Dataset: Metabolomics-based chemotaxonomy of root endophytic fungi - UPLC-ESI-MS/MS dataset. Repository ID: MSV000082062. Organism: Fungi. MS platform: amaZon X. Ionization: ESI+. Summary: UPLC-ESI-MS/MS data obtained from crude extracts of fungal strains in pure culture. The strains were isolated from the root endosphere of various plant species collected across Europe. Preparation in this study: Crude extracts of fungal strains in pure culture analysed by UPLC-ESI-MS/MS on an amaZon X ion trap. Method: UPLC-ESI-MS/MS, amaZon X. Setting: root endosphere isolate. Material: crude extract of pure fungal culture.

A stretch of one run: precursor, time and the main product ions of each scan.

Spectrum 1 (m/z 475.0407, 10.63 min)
       m/z         RA
   175.026        104
   203.915         68
   233.118         96
   291.142         88
   303.154        354
   304.153         87
   313.128         76
   316.129         72
   331.175         93
   333.098         94
   349.155        325
   386.329         75
   398.265         78
   413.205         98
   422.504         68
   427.403         89
   428.283         84
   429.275        131
   438.236         93
   439.220        175
   440.401        127
   445.278         71
   455.340        570
   456.324        629
   457.213       1000
   457.996         73
   458.379        206
   473.303        506

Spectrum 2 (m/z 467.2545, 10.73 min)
       m/z         RA
   139.020         89
   169.025        125
   171.044         73
   187.018        155
   282.999         62
   311.073         86
   354.985        154
   359.241        180
   381.991         62
   383.176         73
   388.297         61
   402.265         59
   405.295         61
   406.307         97
   406.460         77
   407.180         58
   408.287         57
   414.196        129
   419.279        302
   420.271         80
   421.244         61
   430.785         60
   431.278        310
   447.327        208
   448.152         88
   449.270       1000
   450.265        418
   451.227        226

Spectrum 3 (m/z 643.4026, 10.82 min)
       m/z         RA
   264.898         80
   311.043       1000
   312.108        132
   338.152        100
   355.202        438
   459.213         67
   462.242         98
   463.335        205
   465.235        177
   473.153         67
   480.321        327
   481.366        145
   515.230        124
   530.303         67
   554.274         69
   555.264        144
   568.277         68
   573.320        102
   598.469        103
   599.316        137
   600.233        124
   601.101         70
   607.358         70
   609.240         96
   623.422         66
   625.404        129
   626.388        146
   641.350        479

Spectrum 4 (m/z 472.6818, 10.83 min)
       m/z         RA
   198.081        193
   216.088       1000
   217.129        144
   282.289         91
   300.202         97
   301.266         43
   311.184         48
   367.163        189
   368.328         53
   435.311         54
   436.403         69
   437.320         33
   453.295        250
   454.348        385
   455.306        219
   456.333        226

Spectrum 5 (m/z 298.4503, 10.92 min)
       m/z         RA
   125.084        226
   126.991        115
   141.147         64
   149.053         79
   153.020         63
   165.132        149
   171.116        163
   176.959        145
   179.928        182
   182.990        101
   183.897        253
   188.897         83
   224.240         78
   224.897         69
   240.209         47
   243.302         48
   252.147        225
   253.170         71
   255.114         37
   261.216        181
   262.178        152
   279.173       1000
   279.347        162
   279.722         50
   280.055        414
   281.150        301
   286.022        375
   296.803         70

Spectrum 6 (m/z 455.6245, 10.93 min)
       m/z         RA
   143.070        386
   160.988         34
   183.077         66
   201.065         57
   202.995         40
   237.177         40
   240.176         34
   245.204         66
   253.154         47
   265.228         37
   271.170         63
   305.074         35
   313.081         65
   335.178         62
   341.166         65
   350.310         41
   351.112         58
   395.217        102
   397.250        181
   401.296         43
   409.236        111
   419.263        226
   420.286         56
   421.220         53
   436.219        130
   437.255       1000
   438.281        312
   439.228         94

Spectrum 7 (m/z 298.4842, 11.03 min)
       m/z         RA
   107.116        189
   120.928         94
   134.972        113
   158.053         62
   168.959         70
   180.042        247
   181.116         87
   227.083         67
   233.175        281
   234.178        221
   241.022        134
   251.178        117
   252.803         76
   255.146         67
   256.275        103
   261.990        100
   264.994        396
   266.147         97
   279.218       1000
   279.843        209
   280.188        321
   283.056        213
   295.708        137

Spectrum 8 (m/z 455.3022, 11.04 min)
       m/z         RA
   143.092         47
   201.158         44
   243.107         55
   245.118         59
   253.245         42
   257.114         65
   309.185        383
   310.215        111
   311.214       1000
   312.257        222
   313.245         50
   331.225         53
   337.231         66
   339.224        789
   340.225        250
   341.255         51
   362.176         72
   367.207        295
   368.202         73
   375.302         93
   409.149         52
   410.289         44
   417.243         43
   419.212         67
   435.291        333
   436.258        203
   437.249        349
   438.270        147

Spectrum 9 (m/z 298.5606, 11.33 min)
       m/z         RA
   113.115        554
   146.115       1000
   207.016        176
   227.271        194
   268.272        427
   281.073         48

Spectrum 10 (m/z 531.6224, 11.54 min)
       m/z         RA
   166.064         97
   177.053        112
   187.991        214
   209.800        259
   210.056        462
   221.085        106
   228.178        133
   231.984        676
   251.147         99
   272.959        122
   276.084        146
   281.147        105
   301.081        194
   315.214        116
   323.151        144
   334.122        103
   349.012        265
   367.428        139
   422.334        106
   439.209       1000
   440.361        137
   457.303        106
   458.147        148
   487.230        364
   488.209        112
   508.219         95
   512.332        130
   513.150        228

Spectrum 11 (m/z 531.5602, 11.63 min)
       m/z         RA
   253.132        279
   274.116        542
   275.053        303
   282.116        240
   292.991        213
   301.076        267
   312.055        201
   349.139       1000
   350.053        240
   351.165        481
   355.067        280
   384.678        374
   399.178        211
   405.073        422
   414.490        452
   416.272        373
   433.073        536
   447.109        483
   448.138        332
   455.210        301
   459.274        228
   469.116        304
   477.136        625
   478.183        443
   489.078        229
   497.678        682
   498.150        225
   513.225        453

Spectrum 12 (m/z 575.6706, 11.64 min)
       m/z         RA
   161.116        215
   237.272        178
   259.202        316
   263.241        290
   273.084        225
   277.240        215
   278.209        191
   280.232        300
   340.022        151
   362.241        270
   376.133        191
   381.272        168
   393.196        304
   394.258        153
   399.397        223
   413.178        164
   418.178        619
   437.166        210
   529.180        221
   532.383        286
   538.147        217
   538.396        522
   538.588        433
   539.542        429
   544.366        571
   556.515        999
   557.532       1000
   565.554        380
